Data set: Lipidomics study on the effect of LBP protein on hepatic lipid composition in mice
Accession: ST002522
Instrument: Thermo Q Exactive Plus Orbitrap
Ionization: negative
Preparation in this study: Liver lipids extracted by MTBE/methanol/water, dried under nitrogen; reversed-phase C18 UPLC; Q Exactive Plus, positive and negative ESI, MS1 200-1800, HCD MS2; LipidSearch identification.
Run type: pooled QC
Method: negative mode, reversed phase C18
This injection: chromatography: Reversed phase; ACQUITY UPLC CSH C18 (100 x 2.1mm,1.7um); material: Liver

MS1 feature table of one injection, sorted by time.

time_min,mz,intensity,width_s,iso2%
8.38,766.5341,4.0e5,8,-
8.38,214.8823,2.6e5,7,-
8.38,718.4778,1.8e5,5,-
8.40,878.5175,2.7e5,7,-
8.40,215.0905,1.6e5,34,-
8.42,962.5301,1.0e6,8,16
8.42,206.6388,7.3e5,8,-
8.42,1608.1109,6.4e5,5,62
8.42,900.5709,5.4e5,8,-
8.42,956.5127,4.3e5,7,-
8.42,206.8897,3.5e5,8,-
8.42,206.6449,3.1e5,8,-
8.42,817.5310,2.9e5,11,-
8.42,972.4861,2.9e5,7,-
8.42,1582.0923,2.2e5,5,-
8.42,1040.4728,1.6e5,5,-
8.42,206.8957,1.5e5,5,-
8.42,257.1374,9.7e4,34,-
8.44,1189.7488,9.8e5,7,-
8.44,816.4773,4.7e5,5,-
8.44,1030.5186,2.6e5,8,-
8.44,1024.5001,2.1e5,8,-
8.44,908.4607,1.3e5,5,-
8.44,298.2447,1.3e5,32,-
8.44,1595.0874,1.2e5,7,-
8.44,255.1582,1.0e5,9,-
8.44,808.5508,8.7e4,10,-
8.44,219.0856,8.1e4,20,-
8.47,763.5560,6.8e5,7,-
8.47,1227.7410,5.7e5,6,70
8.47,880.5259,3.9e5,8,-
8.47,909.5451,3.7e5,8,-
8.47,1319.6749,2.3e5,6,-
8.47,1007.5061,1.7e5,6,-
8.47,379.2661,1.4e5,35,-
8.47,839.5006,1.2e5,9,-
8.47,243.1583,1.1e5,37,-
8.49,939.5168,8.8e5,6,18
8.49,778.5636,8.3e5,6,-
8.49,944.5583,6.2e5,8,-
8.49,953.5322,4.5e5,7,-
8.49,293.1737,4.4e5,78,-
8.49,848.4626,3.9e5,4,-
8.49,798.5268,3.6e5,11,-
8.49,1012.5459,1.8e5,4,-
8.49,217.8825,1.8e5,6,-
8.49,744.4934,1.2e5,9,-
8.49,248.9588,1.1e5,15,-
8.49,916.4523,8.6e4,5,-
8.51,480.3066,3.9e5,7,-
8.51,228.7968,3.7e5,5,-
8.51,299.2569,2.8e5,8,-
8.51,341.2308,2.2e5,32,-
8.51,343.2466,1.8e5,37,-
8.51,242.9417,1.6e5,19,-
8.51,522.1915,1.6e5,7,-
8.51,339.2514,1.5e5,9,-
8.51,505.3295,1.5e5,19,-
8.51,247.8079,1.4e5,7,-
8.51,327.2154,1.4e5,39,-
8.51,272.2295,1.2e5,23,-
8.51,457.3140,1.1e5,35,-
8.51,213.0133,9.9e4,12,-
8.51,842.4460,9.8e4,8,-
8.51,329.2311,9.6e4,12,-
8.51,241.1060,9.4e4,12,-
8.51,316.9455,9.0e4,7,-
8.51,320.8840,8.8e4,8,-
8.51,312.2238,8.3e4,7,-
8.53,898.4780,7.4e5,7,-
8.53,892.4600,3.2e5,8,-
8.53,239.9011,2.7e5,21,-
8.53,215.1269,2.7e5,197,-
8.53,843.5384,2.6e5,12,-
8.53,908.4317,2.1e5,7,-
8.53,394.8875,1.9e5,7,-
8.53,283.2623,1.1e5,28,-
8.53,784.5453,1.1e5,9,-
8.53,227.0906,9.5e4,17,-
8.56,841.5163,6.1e5,5,-
8.56,784.5078,5.1e5,8,-
8.56,872.4630,4.4e5,5,-
8.56,906.5426,2.6e5,9,-
8.56,217.0126,2.4e5,38,-
8.56,842.4881,1.6e5,5,-
8.56,966.4666,1.6e5,7,-
8.56,211.1321,1.1e5,39,-
8.58,230.9539,2.1e5,24,-
8.58,902.5835,1.9e5,5,-
8.58,732.4770,1.7e5,5,-
8.58,555.4387,1.6e5,12,-
8.58,782.5297,1.5e5,8,-
8.58,301.5366,1.3e5,8,-
8.60,790.5100,5.2e5,4,-
8.60,200.1349,5.1e5,7,-
8.60,930.4977,3.7e5,5,-
8.60,787.5394,3.5e5,5,-
8.60,946.4692,3.3e5,5,-
8.60,792.5109,3.1e5,5,-
8.60,852.5036,2.2e5,5,-
8.60,200.1408,2.2e5,5,-
8.60,998.4862,2.1e5,8,-
8.60,1005.5081,2.1e5,4,-
8.60,1518.0452,1.8e5,7,-
8.60,1014.4589,1.6e5,5,-
8.60,377.2703,1.3e5,38,-
8.60,232.9296,8.3e4,11,-
8.62,747.4916,6.4e5,7,-
8.62,856.5277,6.1e5,5,-
8.62,740.5183,2.7e5,8,-
8.62,200.3857,2.4e5,5,-
8.62,699.4743,1.4e5,32,-
8.62,866.5855,1.4e5,5,-
8.62,493.2392,8.2e4,15,-
8.65,847.5292,1.0e6,5,17
8.65,796.5090,7.2e5,7,-
8.65,213.1113,1.6e5,43,-
8.67,980.5128,3.6e5,11,-
8.69,924.5551,3.6e5,7,-
8.69,1724.0976,3.4e5,10,57
8.69,1569.0612,2.3e5,7,-
8.72,212.8960,1.0e6,8,-
8.72,840.5265,6.3e5,15,35
8.72,850.9932,4.7e5,7,-
8.72,850.0910,4.1e5,7,-
8.72,709.4774,2.5e5,11,-
8.74,242.1743,1.6e5,20,-
8.74,257.1739,1.5e5,14,-
8.76,981.5166,2.5e5,8,-
8.76,227.3866,2.1e5,8,-
8.81,219.1427,8.3e5,7,-
8.81,1708.1433,6.9e5,6,-
8.81,219.3935,4.6e5,6,-
8.81,219.1493,3.5e5,7,-
8.81,219.4000,2.1e5,6,-
8.83,1579.1324,7.5e5,5,-
8.83,725.4942,6.6e5,12,-
8.83,866.5425,6.4e5,8,42
8.83,699.4726,3.4e5,5,-
8.83,291.0391,2.2e5,83,-
8.83,299.2571,1.9e5,11,-
8.85,687.5388,9.2e5,7,-
8.85,377.2702,6.0e5,5,-
8.85,1553.1164,4.4e5,7,-
8.85,505.3474,4.0e5,8,-
8.85,1451.1261,3.2e5,5,-
8.85,256.9533,3.0e5,6,-
8.85,797.5261,3.0e5,8,-
8.88,531.3463,8.6e5,5,-
8.88,912.5585,8.1e5,12,-
8.88,720.4934,7.4e5,8,-
8.88,809.5124,7.4e5,5,-
8.88,786.5027,6.8e5,8,-
8.88,700.4876,6.2e5,11,-
8.88,760.4850,5.6e5,7,-
8.88,770.5081,5.2e5,12,-
8.88,806.4925,4.8e5,12,-
8.88,714.4324,4.2e5,5,-
8.88,840.5696,3.6e5,9,-
8.88,480.3065,2.8e5,7,-
8.88,764.5499,1.7e5,5,-
8.90,616.4946,1.0e6,9,-
8.90,771.5126,9.4e5,7,-
8.90,810.5222,9.3e5,7,-
8.90,501.4283,8.3e5,7,-
8.90,920.5590,8.1e5,7,-
8.90,906.6100,8.1e5,5,-
8.90,675.5158,7.3e5,5,-
8.90,533.4540,7.0e5,7,-
8.90,782.4933,5.4e5,7,-
8.90,808.5091,5.4e5,8,-
8.90,555.4385,5.1e5,7,-
8.90,774.4991,4.5e5,7,-
8.90,833.5131,4.2e5,7,-
8.90,208.0629,3.8e5,5,-
8.90,784.5077,3.7e5,8,-
8.90,700.5242,3.4e5,8,-
8.90,309.2049,2.1e5,8,-
8.90,782.5305,2.1e5,9,-
8.90,457.3143,1.6e5,12,-
8.90,325.1998,1.2e5,8,-
8.90,233.1012,1.2e5,12,-
8.90,257.1376,1.1e5,11,-
8.92,825.5605,1.0e6,5,-
8.92,918.4780,7.7e5,5,-
8.92,897.5450,7.5e5,7,-
8.92,934.4490,7.0e5,5,-
8.92,316.7368,7.0e5,7,-
8.92,208.8882,5.8e5,5,-
8.92,1538.0880,4.7e5,5,-
8.92,362.8730,4.3e5,7,-
8.92,201.1113,3.0e5,286,-
8.92,1640.0795,2.9e5,5,-
8.92,287.2209,1.9e5,9,-
8.92,327.2155,1.4e5,13,-
8.92,217.1062,1.3e5,14,-
8.92,243.1219,1.2e5,11,-
8.94,318.7349,4.6e5,7,-
8.94,818.5279,4.3e5,5,-
8.94,979.4469,3.5e5,5,-
